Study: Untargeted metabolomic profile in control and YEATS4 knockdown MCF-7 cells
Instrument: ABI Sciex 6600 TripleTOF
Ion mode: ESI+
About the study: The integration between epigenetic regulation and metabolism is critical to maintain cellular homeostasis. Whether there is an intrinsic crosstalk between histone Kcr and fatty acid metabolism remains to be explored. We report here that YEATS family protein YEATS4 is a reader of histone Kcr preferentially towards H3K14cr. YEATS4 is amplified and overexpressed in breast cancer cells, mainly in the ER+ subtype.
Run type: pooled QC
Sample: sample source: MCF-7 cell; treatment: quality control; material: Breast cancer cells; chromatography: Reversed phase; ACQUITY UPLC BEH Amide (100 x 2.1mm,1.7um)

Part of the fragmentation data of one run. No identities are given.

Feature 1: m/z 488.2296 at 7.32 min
Peak m/z,RelativeIntensity
84.0468,14
142.0376,27
175.1187,14
185.1045,14
197.1096,14
205.0991,14
208.1170,14
209.0995,14
212.1138,14
213.0934,14
240.1030,27
244.1728,27
258.1158,27
347.1900,41
373.1911,27
444.2035,27
470.1972,27
488.2339,100

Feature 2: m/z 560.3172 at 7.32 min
Peak m/z,RelativeIntensity
46.0653,25
70.0642,25
84.0803,25
129.1123,50
136.0670,25
143.0846,50
170.0563,25
180.9881,25
184.0735,25
200.1420,50
204.0498,25
214.1203,25
227.1174,25
276.1700,50
285.1732,100
488.2619,50
525.2710,50
542.3203,50

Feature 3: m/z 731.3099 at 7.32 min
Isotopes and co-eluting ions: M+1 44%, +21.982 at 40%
Peak m/z,RelativeIntensity
86.1001,11
92.1168,11
163.0826,11
213.1098,11
258.1090,11
295.1048,11
313.1585,11
327.1235,22
346.0440,11
357.1882,11
364.0764,11
366.1012,11
368.0182,11
384.0582,11
560.3237,22
659.1880,22
664.3580,22
731.3162,100

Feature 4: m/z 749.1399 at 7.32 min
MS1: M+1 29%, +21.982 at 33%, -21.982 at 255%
Peak m/z,RelativeIntensity
86.0975,6
152.0689,6
181.8816,6
219.8630,6
225.2490,6
307.0580,6
350.3921,11
384.1684,6
386.0659,100
400.7834,6
457.2687,6
465.4401,6
484.0074,6
495.1989,11
549.0471,6
562.2915,6
731.4265,22
749.1454,17

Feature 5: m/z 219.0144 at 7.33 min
Peak m/z,RelativeIntensity
56.0502,25
65.0416,25
70.0654,75
74.0193,25
79.8765,25
82.0654,25
83.0704,25
84.0854,50
85.0301,25
89.0087,25
93.0376,25
98.9788,75
111.0482,50
118.9272,100
121.0315,100
130.0577,50
136.9371,75
176.1504,50

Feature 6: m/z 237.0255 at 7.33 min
Peak m/z,RelativeIntensity
43.0175,13
44.0346,6
65.0439,19
72.0818,26
74.0616,13
80.0524,13
83.0564,13
84.0842,13
93.0363,13
108.0490,19
121.0346,26
125.0754,100
129.1026,13
130.0561,13
139.0419,13
150.0617,13
159.8058,13
218.9282,13

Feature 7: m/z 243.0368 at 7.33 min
Peak m/z,RelativeIntensity
43.0193,50
69.0352,75
70.0701,50
81.0412,25
84.0468,25
85.0262,25
95.0382,25
98.9886,100
101.0702,25
107.0623,25
109.0300,50
121.0285,25
125.0770,50
127.0731,25
138.0560,25
147.8422,25
152.0844,25
163.0843,25

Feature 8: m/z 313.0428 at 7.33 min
Peak m/z,RelativeIntensity
49.0795,33
51.0774,33
55.0572,33
70.0665,33
83.0474,33
84.0842,33
95.0643,33
114.1035,33
120.9682,100
122.0790,33
123.0654,33
142.0392,33
149.0254,67
215.0610,67
233.0712,67
277.0159,100
295.0370,67
313.0389,67

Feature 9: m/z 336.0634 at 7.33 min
Peak m/z,RelativeIntensity
69.0340,4
74.0241,4
84.0468,8
97.0310,42
98.0317,4
104.1092,4
123.0623,10
124.0433,100
126.0565,16
133.0639,10
136.9371,4
138.0544,4
157.0640,4

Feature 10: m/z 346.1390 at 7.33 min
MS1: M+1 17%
Peak m/z,RelativeIntensity
60.8980,3
65.0382,3
70.0654,100
97.0310,6
98.9858,18
115.0934,6
119.0100,10
120.9697,16
124.0386,6
134.0335,26
136.0636,6
137.0670,6
174.9939,6
180.1061,6
181.0579,6
185.1025,13
235.0170,6
249.0788,6

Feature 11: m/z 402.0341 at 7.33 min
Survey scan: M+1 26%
Peak m/z,RelativeIntensity
44.0523,25
57.0680,50
70.0654,75
81.0223,25
97.0310,25
98.9872,50
112.0501,75
115.9559,25
120.0487,25
120.9651,25
123.0483,25
126.0502,25
134.0303,50
136.0668,25
142.0291,100
180.9880,25
190.0161,25
287.9922,50

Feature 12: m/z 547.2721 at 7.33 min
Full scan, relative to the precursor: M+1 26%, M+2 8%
Peak m/z,RelativeIntensity
112.0516,1
113.0550,1
130.1539,1
142.0325,1
152.0584,1
175.1315,1
184.0829,3
185.0604,1
187.9335,1
215.0177,1
259.1484,2
355.1351,1
503.2245,1
505.2315,1
517.2491,1
529.2399,2
545.5419,1
547.2665,100

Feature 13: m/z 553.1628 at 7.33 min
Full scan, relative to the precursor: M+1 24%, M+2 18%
Peak m/z,RelativeIntensity
112.0531,12
168.0189,6
177.0393,6
209.0709,6
211.0262,12
228.9870,6
230.1859,6
235.0213,12
236.0026,6
305.0393,12
333.0803,12
355.0928,12
380.0666,12
384.0579,12
453.1246,12
455.1072,30
547.2797,88
553.1607,100

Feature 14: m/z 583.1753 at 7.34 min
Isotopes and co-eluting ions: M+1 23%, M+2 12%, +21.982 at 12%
Peak m/z,RelativeIntensity
177.0375,17
201.0375,14
211.0242,34
231.0524,43
235.0299,14
265.0411,17
304.0534,18
307.0603,32
334.0685,21
355.0928,29
362.0544,20
379.0891,46
437.0906,17
454.1214,100
491.1071,20
508.1387,100
565.1641,26
583.1697,77

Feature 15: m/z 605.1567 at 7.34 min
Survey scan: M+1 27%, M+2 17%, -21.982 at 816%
Peak m/z,RelativeIntensity
100.0387,5
152.0307,5
201.0336,5
211.0323,5
355.0848,10
362.0651,10
433.1009,10
437.0847,10
443.0813,10
454.1393,15
476.1121,68
491.1133,15
508.1546,15
543.1024,20
583.1900,15
587.1540,10
588.1215,15
605.1580,100

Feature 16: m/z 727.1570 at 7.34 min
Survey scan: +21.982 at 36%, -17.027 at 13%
Peak m/z,RelativeIntensity
70.0654,7
86.0922,3
152.0619,47
240.8809,3
305.7540,3
310.8843,3
332.0090,3
355.0186,3
362.9615,7
364.0762,100
423.9022,3
466.2496,3
476.1029,7
498.9900,3
529.2657,3
587.1199,7
605.1615,7
727.1638,7

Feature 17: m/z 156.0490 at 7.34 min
Peak m/z,RelativeIntensity
56.0513,12
58.0661,12
66.0361,2
68.0509,7
81.0477,9
82.0554,22
83.0629,64
93.0486,42
95.0617,9
110.0746,100

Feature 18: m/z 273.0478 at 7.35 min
Peak m/z,RelativeIntensity
56.0503,8
58.0640,6
60.0577,6
65.0406,6
69.0376,6
70.0643,8
81.0477,6
82.0541,8
83.0616,51
84.0469,11
93.0364,15
95.0658,8
98.9888,8
110.0746,100
116.0742,8
121.0318,11
139.0472,8
175.1263,8

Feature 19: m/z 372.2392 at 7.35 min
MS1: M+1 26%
Peak m/z,RelativeIntensity
58.9562,33
70.0667,100
73.0445,33
74.0545,33
80.0412,33
84.0830,33
94.0777,33
96.0425,33
98.9846,33
101.0676,33
102.0576,33
111.0514,33
123.0594,100
129.1045,67
130.0467,33
136.0622,67
244.1401,100
355.1252,67

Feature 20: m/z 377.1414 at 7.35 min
Peak m/z,RelativeIntensity
70.0290,20
71.0654,20
84.0804,20
97.0271,20
113.0762,20
119.0823,20
122.0714,40
124.1156,20
133.0626,40
134.0435,20
136.0655,100
148.0682,20
153.0412,20
165.0576,20
171.2020,20
173.9974,20
181.0696,20
279.0105,40

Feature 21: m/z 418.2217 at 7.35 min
Peak m/z,RelativeIntensity
51.9186,20
70.0678,100
72.0832,20
84.0482,20
102.0576,40
112.0875,20
115.0348,20
116.0681,20
128.1529,20
129.1045,20
130.1012,40
158.0981,40
175.1244,40
188.0649,40
206.0685,40
269.1321,60
344.1829,40
401.1863,60

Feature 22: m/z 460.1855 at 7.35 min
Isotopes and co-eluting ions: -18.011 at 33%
Peak m/z,RelativeIntensity
70.0678,50
73.0265,25
86.0976,25
98.0639,50
129.1029,50
133.0934,25
184.0775,25
185.0665,25
187.0736,25
203.0695,25
212.0773,25
213.0956,50
256.9005,50
291.1495,50
309.3035,50
345.1613,50
418.2220,100
442.2129,50

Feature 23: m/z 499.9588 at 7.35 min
Peak m/z,RelativeIntensity
72.0880,25
127.0876,50
155.0856,50
171.1561,50
199.1216,25
206.1089,25
213.1408,25
217.0921,25
230.0967,25
252.1383,25
257.1281,25
267.0749,25
288.0070,50
291.1063,25
301.1789,25
331.0986,25
369.1492,25
402.0256,100

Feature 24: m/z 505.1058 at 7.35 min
Peak m/z,RelativeIntensity
84.0804,5
97.0271,5
98.9874,10
103.1052,5
124.0357,5
129.1060,10
138.0497,5
152.0570,100
162.0203,5
186.0294,5
196.0812,5
201.1236,5
210.9837,5
213.0197,5
230.1223,5
232.1543,5
245.0655,15
364.0822,21

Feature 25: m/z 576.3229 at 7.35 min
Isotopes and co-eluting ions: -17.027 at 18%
Peak m/z,RelativeIntensity
61.8947,3
110.0761,3
126.0583,3
152.0622,10
192.0736,3
227.0944,3
276.1843,3
311.0286,3
364.0796,3
373.2296,6
444.0500,6
462.1416,3
468.4045,3
479.2613,3
505.2451,3
514.1129,3
520.8874,3
576.3218,100

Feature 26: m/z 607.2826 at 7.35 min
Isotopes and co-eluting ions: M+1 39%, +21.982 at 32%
Peak m/z,RelativeIntensity
107.9514,50
120.9699,25
155.9619,25
184.0718,25
230.1202,25
231.1019,25
233.7329,25
258.0777,25
259.0992,25
276.1306,75
283.0273,50
292.1527,25
341.0820,25
377.1768,100
442.2217,50
545.1031,75
576.3320,50
589.2820,50

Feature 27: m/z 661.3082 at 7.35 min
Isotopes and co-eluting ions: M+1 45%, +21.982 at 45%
Peak m/z,RelativeIntensity
57.9644,33
61.0134,33
104.0535,33
123.0610,67
127.9970,33
129.0262,33
136.0786,33
230.0946,33
234.0768,33
259.1467,67
262.0938,33
324.0808,33
329.1529,33
348.0813,67
372.2013,67
428.0625,67
539.0890,100
607.1453,100

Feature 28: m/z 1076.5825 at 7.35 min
Peak m/z,RelativeIntensity
109.0493,33
120.0843,67
170.9171,33
194.9317,33
221.9081,33
309.1330,33
325.2025,33
326.1536,33
328.8419,33
343.4090,33
364.0661,33
387.8107,33
400.1399,33
444.2574,100
445.2740,67
661.3809,67
868.4700,67
1019.8116,67

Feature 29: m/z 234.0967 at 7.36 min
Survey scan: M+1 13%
Peak m/z,RelativeIntensity
54.0360,2
56.0524,10
58.0672,3
78.0397,2
80.0513,7
83.0399,5
84.0470,18
106.0340,3
111.0484,10
123.0579,100
155.0733,4

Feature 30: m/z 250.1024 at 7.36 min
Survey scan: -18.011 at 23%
Peak m/z,RelativeIntensity
54.9968,9
56.0556,9
57.0331,17
58.0704,9
60.0446,17
70.0679,17
72.0820,46
76.0242,17
84.0457,43
87.0469,17
97.0326,26
123.0579,100
128.0368,17
136.0655,17
140.0200,17
148.0682,17
168.1030,17
186.0276,26

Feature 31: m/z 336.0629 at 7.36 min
Peak m/z,RelativeIntensity
41.0451,2
46.0664,2
69.0341,2
80.0538,5
84.0444,19
87.0600,7
97.0326,57
98.0347,13
112.0816,5
123.0594,35
124.0420,100
126.0567,23
133.0626,7
136.9357,7
138.0613,5
184.9748,5
204.0942,5
234.9183,5

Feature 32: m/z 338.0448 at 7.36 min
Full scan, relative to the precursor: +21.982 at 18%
Peak m/z,RelativeIntensity
62.9462,9
70.0643,9
78.9861,9
84.0457,18
97.0312,18
98.9860,18
108.0449,18
123.0579,27
124.0420,27
125.0442,18
126.0678,27
154.0966,18
155.0926,18
158.0239,18
176.0444,18
182.0828,18
183.0874,18
204.0400,100

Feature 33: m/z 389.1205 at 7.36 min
Peak m/z,RelativeIntensity
58.0565,4
67.9096,4
71.0880,4
101.0591,4
110.0732,7
111.0544,4
112.0518,4
116.0303,4
122.0746,36
129.0646,4
130.0596,11
136.0409,4
147.0780,4
152.0587,100
157.0625,4
170.0767,7
268.0382,11
306.0693,7

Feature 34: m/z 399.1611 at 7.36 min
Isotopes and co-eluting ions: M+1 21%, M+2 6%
Peak m/z,RelativeIntensity
56.0524,3
61.0112,5
69.0376,2
74.0606,4
84.0508,2
97.0285,45
100.0754,2
102.0576,32
136.0639,56
145.0381,4
163.0452,3
250.1051,100
298.1064,10

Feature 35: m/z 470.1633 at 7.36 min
Peak m/z,RelativeIntensity
84.0817,27
97.0340,16
130.0515,21
136.0688,39
162.0293,16
179.0518,38
208.0646,100
226.0769,27
238.0824,62
243.0456,16
250.1006,39
256.0858,35
269.0699,16
274.1096,21
291.0680,21
311.0782,21
386.1133,100
434.1319,29

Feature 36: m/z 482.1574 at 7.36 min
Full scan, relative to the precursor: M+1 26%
Peak m/z,RelativeIntensity
110.0658,15
126.0583,30
130.0547,30
133.0739,30
138.9544,15
148.0494,45
157.0661,30
161.9488,15
164.1795,15
169.1012,15
179.0537,30
204.0902,30
243.0522,30
256.0880,30
304.1030,30
386.1161,45
470.2862,30
482.1548,100

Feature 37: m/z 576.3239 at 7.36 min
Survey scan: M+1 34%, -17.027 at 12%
Peak m/z,RelativeIntensity
48.9861,50
70.0667,50
72.0832,100
121.0550,50
134.8339,50
148.0477,50
152.0570,50
156.0514,50
157.0608,50
165.7915,50
170.0602,50
189.1689,50
202.1014,50
214.2543,50
218.8163,50
225.0869,50
250.0829,50
264.1227,50

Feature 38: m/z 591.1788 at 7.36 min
Peak m/z,RelativeIntensity
86.0728,33
113.9131,33
171.0862,67
177.0303,33
214.1453,33
232.9065,33
243.0632,33
286.0499,33
331.0706,33
379.9413,33
381.6718,33
384.0697,33
394.4144,33
403.0859,33
412.2311,33
487.1111,67
573.0910,67
576.3287,100

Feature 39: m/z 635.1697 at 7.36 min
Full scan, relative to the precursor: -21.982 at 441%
Peak m/z,RelativeIntensity
56.0850,13
122.8366,13
136.0589,13
171.0789,27
217.2475,13
243.0654,13
256.0880,13
300.1896,13
324.3137,13
326.9638,13
330.0817,13
331.8996,13
362.0632,27
404.6506,13
406.2636,13
591.1873,54
617.3514,27
635.1609,100

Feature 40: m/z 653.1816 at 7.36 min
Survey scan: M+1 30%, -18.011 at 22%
Peak m/z,RelativeIntensity
171.0807,32
202.0075,4
243.0500,7
245.0611,4
346.0471,4
347.1250,4
349.1257,7
384.0807,5
421.1039,7
471.1094,5
487.1080,7
516.1353,4
574.1479,4
591.1736,100
635.1680,5

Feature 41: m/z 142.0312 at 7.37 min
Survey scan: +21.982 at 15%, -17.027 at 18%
Peak m/z,RelativeIntensity
44.0514,100

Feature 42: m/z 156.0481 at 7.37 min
Peak m/z,RelativeIntensity
56.0503,13
58.0662,25
66.0361,3
68.0510,3
81.0465,10
82.0542,23
83.0629,58
93.0459,46
95.0617,11
110.0746,100

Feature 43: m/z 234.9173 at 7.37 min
Peak m/z,RelativeIntensity
41.0379,10
55.0416,5
56.0513,20
58.0651,15
70.0679,10
81.0515,10
82.0542,25
83.0617,53
84.0457,10
85.0523,15
93.0473,25
95.0617,10
102.0590,10
107.0349,10
110.0732,100
123.0563,82
124.0655,79
136.9374,10

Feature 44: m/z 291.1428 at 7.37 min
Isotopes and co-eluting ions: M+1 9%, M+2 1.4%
Peak m/z,RelativeIntensity
70.0667,100
71.0489,2
72.0796,3
88.0423,18
98.0375,3
112.0890,4
113.0747,5
115.0891,13
116.0742,49
131.0487,8
133.0999,4
134.0468,8
158.0963,8
159.0804,15
176.0724,16
228.1015,5
246.1183,12
291.1400,6

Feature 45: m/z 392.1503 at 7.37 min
Peak m/z,RelativeIntensity
70.0679,100
72.0808,22
88.0410,39
112.0533,14
113.0777,10
114.0572,7
115.0906,14
116.0742,45
133.0999,14
134.0501,10
149.0308,10
158.1017,10
159.0821,14
170.0620,26
176.0761,28
228.1142,10
246.1161,23
291.1400,10

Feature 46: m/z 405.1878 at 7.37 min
Peak m/z,RelativeIntensity
70.0690,50
84.0495,25
97.0299,75
101.0676,25
102.0590,25
103.8988,25
112.0965,25
123.9293,25
130.0531,100
147.0848,50
157.0573,25
158.1017,25
162.0257,25
168.0702,50
170.0016,25
175.1263,75
178.0228,25
258.1206,50

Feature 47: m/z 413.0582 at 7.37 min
Peak m/z,RelativeIntensity
69.0365,8
71.0903,4
72.0832,4
84.0457,8
97.0312,100
112.0518,8
123.0579,72
123.9262,4
131.0519,4
136.0704,4
142.0394,4
148.9210,4
162.0328,4
175.0185,8
187.0814,4
217.1005,4
234.1070,4
245.0633,4

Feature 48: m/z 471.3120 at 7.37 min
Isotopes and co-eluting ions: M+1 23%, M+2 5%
Peak m/z,RelativeIntensity
72.0820,100
84.0830,4
97.0299,8
123.0688,4
126.0599,4
162.0239,4
170.0602,4
197.1434,4
204.1003,4
208.0686,8
209.0672,4
225.0974,23
227.1029,6
239.0810,6
273.1193,8
372.2420,8
387.1191,8
471.3077,17

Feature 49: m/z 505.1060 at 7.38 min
Peak m/z,RelativeIntensity
72.0832,17
76.0365,4
123.0641,4
124.0467,4
129.1045,4
136.0753,4
137.0607,4
152.0605,100
162.0167,4
179.0518,9
185.0493,9
195.1221,4
197.0053,4
204.2469,4
209.0733,9
250.1006,9
364.0769,34
471.3047,13

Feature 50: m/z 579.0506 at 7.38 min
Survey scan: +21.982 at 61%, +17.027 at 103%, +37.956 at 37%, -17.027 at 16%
Peak m/z,RelativeIntensity
72.0856,33
88.0410,33
97.0368,33
120.0874,33
136.0688,67
139.0472,33
152.0605,100
161.9792,33
168.0793,33
197.8189,33
204.1023,33
309.1133,33
313.8506,33
329.1427,33
340.9290,33
341.1314,33
364.0689,67
374.8414,33

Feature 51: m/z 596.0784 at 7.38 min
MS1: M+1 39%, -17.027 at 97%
Peak m/z,RelativeIntensity
49.0088,10
87.0574,10
97.0299,100
168.0192,10
177.0004,10
191.1146,10
207.0159,10
208.0828,10
209.0611,10
227.0732,20
274.9899,20
292.9941,20
307.0437,20
405.0238,63
415.0036,20
497.9587,20
563.0857,20
578.2028,20

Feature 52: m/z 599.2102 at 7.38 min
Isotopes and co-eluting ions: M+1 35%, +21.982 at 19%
Peak m/z,RelativeIntensity
70.0667,11
72.0021,11
97.0340,11
102.0548,21
129.1029,11
147.0609,11
166.9044,11
208.0930,11
213.0957,11
214.0754,11
239.1592,11
259.0924,21
295.1076,42
323.0974,100
340.1276,32
424.1433,21
452.1538,32
581.2041,42

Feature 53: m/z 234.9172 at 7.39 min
Peak m/z,RelativeIntensity
43.0175,8
56.0513,15
57.0405,8
78.0297,8
79.0410,8
80.0500,15
81.0566,15
83.0399,8
84.0456,15
85.0471,8
102.0562,15
112.0444,15
113.0403,15
118.9259,15
123.0594,52
124.0639,100
136.9357,23
157.1153,15

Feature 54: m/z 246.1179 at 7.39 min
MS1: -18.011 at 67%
Peak m/z,RelativeIntensity
56.0524,7
60.0827,7
70.0655,100
71.0488,27
72.0832,7
74.0243,7
79.0573,7
80.0551,7
84.0830,33
85.0717,7
86.0989,20
88.0396,7
98.0597,13
112.0444,7
114.0121,7
124.0545,13
136.0654,13
140.0732,13

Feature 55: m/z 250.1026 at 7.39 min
Peak m/z,RelativeIntensity
43.0185,17
57.0373,17
59.0383,17
65.9151,17
70.0643,34
72.0808,100
76.0205,34
82.0376,17
83.0450,17
84.0817,34
97.0284,34
101.0633,51
112.0265,34
136.0687,51
143.0545,34
158.0274,34
186.1176,34
250.1028,34

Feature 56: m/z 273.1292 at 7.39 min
Peak m/z,RelativeIntensity
43.0175,20
46.0663,20
55.0531,20
64.9499,20
69.0353,40
70.0678,80
72.0808,20
84.0431,40
97.0298,80
98.0361,60
98.9888,40
111.0410,40
116.0727,60
121.0318,80
139.0438,40
140.9928,40
158.0610,100
219.9320,40

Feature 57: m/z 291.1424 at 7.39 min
Peak m/z,RelativeIntensity
70.0667,100
72.0832,5
88.0423,16
112.0890,5
113.0747,6
115.0891,10
116.0742,53
131.0487,5
133.1015,7
134.0468,8
158.0981,8
159.0785,11
176.0705,18
228.1078,5
246.1204,11
291.1399,6

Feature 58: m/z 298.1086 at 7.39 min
Peak m/z,RelativeIntensity
61.0122,12
70.0655,100
71.0488,12
74.0279,12
88.0436,18
115.0921,18
116.0757,33
131.0551,12
133.1015,24
134.0484,24
136.0622,62
136.9357,24
158.0981,24
159.0750,34
176.0630,18
228.1057,18
246.1160,18
291.1327,18

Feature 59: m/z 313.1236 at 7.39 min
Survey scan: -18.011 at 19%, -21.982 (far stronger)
Peak m/z,RelativeIntensity
70.0667,100
83.0591,100
91.0625,100
95.0644,50
111.0380,50
112.0994,50
136.0769,50
138.0513,100
142.0394,50
149.0239,50
156.0391,50
162.9895,50
175.1226,50
177.1163,50
179.0950,100
180.0555,50
181.0942,50
278.0817,100

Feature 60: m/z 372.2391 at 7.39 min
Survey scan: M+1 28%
Peak m/z,RelativeIntensity
70.0667,21
74.0617,11
80.0488,5
81.0351,5
84.0830,21
93.0364,5
97.0326,21
116.0757,5
123.0594,100
124.0138,5
129.1012,16
130.0531,11
136.0671,5
156.0847,11
163.0469,16
226.1571,11
244.1379,21
275.1786,11

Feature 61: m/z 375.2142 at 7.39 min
Peak m/z,RelativeIntensity
46.0654,25
69.0516,25
84.0508,50
88.0898,25
100.8656,25
110.0746,25
111.0854,25
123.0578,25
127.0575,50
129.1108,25
130.0868,25
136.0523,25
137.0640,25
163.0756,50
203.1536,75
260.1884,50
358.1800,50
375.2141,100

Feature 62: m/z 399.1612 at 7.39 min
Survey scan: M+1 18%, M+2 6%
Peak m/z,RelativeIntensity
56.0503,4
70.0667,2
72.0844,2
74.0642,5
75.0264,2
97.0298,26
100.0782,2
102.0590,37
110.0775,3
112.0488,3
119.0332,2
136.0638,64
145.0330,5
163.0469,3
250.1050,100
264.0975,4
298.1088,14
340.9367,3

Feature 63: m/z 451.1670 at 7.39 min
Peak m/z,RelativeIntensity
70.0655,10
84.0469,10
97.0312,41
102.0618,21
112.0578,21
116.0757,10
118.9796,10
136.0638,70
140.0349,21
145.0330,21
147.0797,21
148.0425,31
193.0662,21
250.1028,100
287.0990,31
298.0991,21
304.1201,21
314.0448,21

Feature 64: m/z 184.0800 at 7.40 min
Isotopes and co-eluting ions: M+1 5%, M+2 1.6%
Peak m/z,RelativeIntensity
45.0364,8
60.0828,11
71.0762,30
80.9745,9
86.0990,100
98.9862,52
104.1096,10
125.0051,93
166.0669,7

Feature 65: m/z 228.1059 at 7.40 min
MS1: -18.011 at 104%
Peak m/z,RelativeIntensity
56.0525,20
60.0850,20
70.0691,20
71.0774,20
80.9745,10
86.1003,57
95.0947,10
97.0535,10
98.9862,82
104.1096,10
110.0674,10
111.0116,10
112.0505,20
122.0810,10
125.0067,100
129.0999,10
166.0560,10
184.0778,10

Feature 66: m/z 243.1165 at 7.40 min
Peak m/z,RelativeIntensity
43.0370,50
44.0515,50
46.0283,50
55.0563,50
69.0377,50
70.0327,50
76.0440,50
83.0695,50
84.0870,50
85.0823,100
88.0398,100
98.9903,50
100.9816,50
109.0304,100
110.0733,100
111.0930,100
112.0237,50
116.0335,50

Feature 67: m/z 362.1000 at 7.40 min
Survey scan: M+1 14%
Peak m/z,RelativeIntensity
129.1079,4
150.0829,100

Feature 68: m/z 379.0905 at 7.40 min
Peak m/z,RelativeIntensity
44.0506,6
52.0383,6
72.0833,6
97.0217,6
129.1047,6
130.0437,6
136.0575,6
147.0714,6
148.0479,12
150.0829,24
152.0607,12
158.1567,6
164.0555,6
167.0753,100
179.1104,6
217.1070,6
237.0062,12
334.2700,12

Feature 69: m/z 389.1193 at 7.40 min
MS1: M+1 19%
Peak m/z,RelativeIntensity
70.0633,6
71.0892,6
81.0428,3
100.0404,3
101.0635,3
110.0792,3
111.0516,6
122.0716,48
123.0565,3
128.0545,3
129.0584,11
130.0598,3
136.0673,3
152.0572,100
164.0879,3
170.0770,6
250.0321,6
268.0524,19

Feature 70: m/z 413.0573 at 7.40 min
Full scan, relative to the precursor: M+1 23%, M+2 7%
Peak m/z,RelativeIntensity
41.0389,3
69.0331,3
72.0809,3
97.0314,100
116.0729,3
122.0779,3
123.0565,67
131.0553,3
136.0624,10
137.0675,3
148.0205,3
152.0624,7
164.0879,3
175.0132,3
216.0914,3
217.0946,7
217.8676,3
256.8987,10

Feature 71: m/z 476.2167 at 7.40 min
Peak m/z,RelativeIntensity
58.0652,33
70.0621,33
84.0819,33
89.0621,33
97.0286,67
123.0565,100
129.1111,100
133.0904,33
153.0936,33
169.0869,33
175.0541,33
189.1054,33
217.0987,33
223.0697,33
226.1385,33
298.9932,33
335.0799,67
361.1898,67

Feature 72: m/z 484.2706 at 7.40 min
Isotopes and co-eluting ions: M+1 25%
Peak m/z,RelativeIntensity
53.9214,15
70.0668,15
72.0785,15
109.0099,15
123.0565,30
135.0365,15
142.9523,15
152.0607,15
180.9130,30
213.0981,30
223.0824,30
233.7505,15
248.0848,15
254.2722,15
255.1088,15
271.7280,15
272.1428,60
484.2655,100

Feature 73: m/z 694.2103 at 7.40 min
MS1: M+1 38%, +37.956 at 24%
Peak m/z,RelativeIntensity
70.0680,50
136.0608,50
138.9612,50
170.0678,50
212.1984,50
232.0818,50
269.2548,50
275.1115,50
276.1427,50
286.0028,50
387.1971,50
436.0937,50
443.2397,50
465.0958,50
528.0623,100
565.1827,100
619.1940,100
672.1744,100

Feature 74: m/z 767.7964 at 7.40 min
Peak m/z,RelativeIntensity
86.1003,35
88.9905,18
116.0078,18
136.0624,18
183.0534,18
186.0757,18
196.1465,18
214.1641,35
261.1373,71
348.0819,35
359.1894,35
428.0603,35
532.0388,35
565.1594,35
628.0591,53
646.0605,100
678.3755,35
761.7516,35
